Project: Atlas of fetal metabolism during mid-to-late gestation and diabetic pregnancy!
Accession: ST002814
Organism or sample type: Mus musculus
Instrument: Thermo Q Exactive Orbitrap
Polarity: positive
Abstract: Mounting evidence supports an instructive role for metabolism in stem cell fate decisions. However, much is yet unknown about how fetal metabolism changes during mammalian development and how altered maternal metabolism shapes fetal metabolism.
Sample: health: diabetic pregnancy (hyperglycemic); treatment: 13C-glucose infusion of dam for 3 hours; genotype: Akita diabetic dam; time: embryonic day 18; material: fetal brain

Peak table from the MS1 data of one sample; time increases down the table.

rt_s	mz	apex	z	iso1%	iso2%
1445	495.9333	4.9e3	-	-	-
1445	209.0599	4.1e3	-	-	-
1445	230.1172	4.1e3	-	-	-
1448	207.0173	5.8e3	-	-	-
1448	244.2628	4.8e3	-	-	-
1448	212.1639	3.6e3	-	-	-
1452	222.1693	5.0e3	-	-	-
1455	181.9968	6.1e3	-	-	-
1455	242.1745	3.9e3	-	-	-
1455	247.2259	3.8e3	-	-	-
1459	191.2342	7.0e3	-	-	-
1459	212.1365	6.4e3	-	-	-
1459	191.1729	5.1e3	-	-	-
1459	149.1654	5.0e3	-	-	-
1459	198.1486	4.6e3	-	-	-
1459	245.2104	4.3e3	-	-	-
1459	288.1951	3.9e3	-	-	-
1462	408.3677	4.5e3	-	-	-
1466	183.1740	3.4e3	-	-	-
1470	191.1567	5.2e3	-	-	-
1470	299.2574	5.1e3	-	-	-
1473	513.9439	4.3e3	-	-	-
1480	239.1485	6.3e3	-	-	-
1480	220.1770	5.5e3	-	-	-
1480	175.1328	4.9e3	-	-	-
1480	138.0912	4.8e3	-	-	-
1480	101.0600	4.3e3	-	-	-
1484	265.1657	4.8e3	-	-	-
1488	371.3147	4.2e3	-	-	-
1488	243.1949	3.9e3	-	-	-
1488	159.0650	3.8e3	-	-	-
1491	171.1199	6.7e3	-	-	-
1491	194.1536	5.2e3	-	-	-
1495	258.2786	5.6e3	-	-	-
1495	257.2214	4.6e3	-	-	-
1495	161.0959	4.0e3	-	-	-
1498	139.0752	5.1e3	-	-	-
1498	318.9380	4.8e3	-	-	-
1498	208.1079	3.5e3	-	-	-
1512	242.1747	4.8e3	-	-	-
